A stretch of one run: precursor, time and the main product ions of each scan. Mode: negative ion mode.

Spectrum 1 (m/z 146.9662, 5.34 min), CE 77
<pre>
[45.9936, 3%]
[61.9885, 100%]
</pre>

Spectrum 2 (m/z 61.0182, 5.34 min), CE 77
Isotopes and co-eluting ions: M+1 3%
<pre>
[61.0182, 100%]
</pre>

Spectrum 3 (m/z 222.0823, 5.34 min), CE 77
<pre>
[55.0089, 7%]
[58.9896, 8%]
[61.9885, 100%]
[123.9024, 38%]
[171.2196, 7%]
</pre>

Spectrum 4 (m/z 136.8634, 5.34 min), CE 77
<pre>
[46.0017, 21%]
[90.0959, 37%]
[136.8630, 100%]
</pre>

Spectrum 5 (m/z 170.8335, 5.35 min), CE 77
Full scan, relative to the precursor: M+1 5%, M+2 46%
<pre>
[43.4869, 9%]
[46.2138, 8%]
[73.4353, 9%]
[118.7828, 9%]
[136.4117, 8%]
[146.6446, 8%]
[156.1108, 7%]
[156.2673, 9%]
[170.8340, 100%]
</pre>

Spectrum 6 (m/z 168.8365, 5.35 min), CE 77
<pre>
[43.7087, 10%]
[51.2850, 9%]
[56.3046, 11%]
[63.8401, 10%]
[79.6546, 11%]
[96.1449, 12%]
[148.3542, 9%]
[152.0624, 23%]
[168.8369, 100%]
</pre>

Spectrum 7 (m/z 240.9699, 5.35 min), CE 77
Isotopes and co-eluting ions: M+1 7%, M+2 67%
<pre>
[51.3762, 13%]
[59.0140, 100%]
[125.7475, 12%]
</pre>

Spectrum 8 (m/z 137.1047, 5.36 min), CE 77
<pre>
[46.0016, 1%]
[90.0957, 1%]
[137.1048, 100%]
</pre>

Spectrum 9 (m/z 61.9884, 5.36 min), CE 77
<pre>
[45.9935, 9%]
[61.9885, 100%]
</pre>

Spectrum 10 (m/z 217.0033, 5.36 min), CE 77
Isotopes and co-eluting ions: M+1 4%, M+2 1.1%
<pre>
[59.0139, 100%]
[124.1146, 3%]
[174.9927, 25%]
[217.0044, 8%]
</pre>

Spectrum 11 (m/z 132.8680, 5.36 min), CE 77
<pre>
[76.0018, 3%]
[96.9340, 3%]
[107.0797, 3%]
[132.8681, 100%]
</pre>

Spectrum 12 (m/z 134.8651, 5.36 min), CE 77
<pre>
[44.0066, 3%]
[94.0343, 4%]
[101.0003, 3%]
[113.0091, 3%]
[134.8656, 100%]
</pre>

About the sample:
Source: Escherichia coli
Mass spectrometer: Thermo Orbitrap Exploris 240
Time: 4 h
Dose: 4x MIC
Strain: clinical isolate
Material: bacterial cell pellet
Data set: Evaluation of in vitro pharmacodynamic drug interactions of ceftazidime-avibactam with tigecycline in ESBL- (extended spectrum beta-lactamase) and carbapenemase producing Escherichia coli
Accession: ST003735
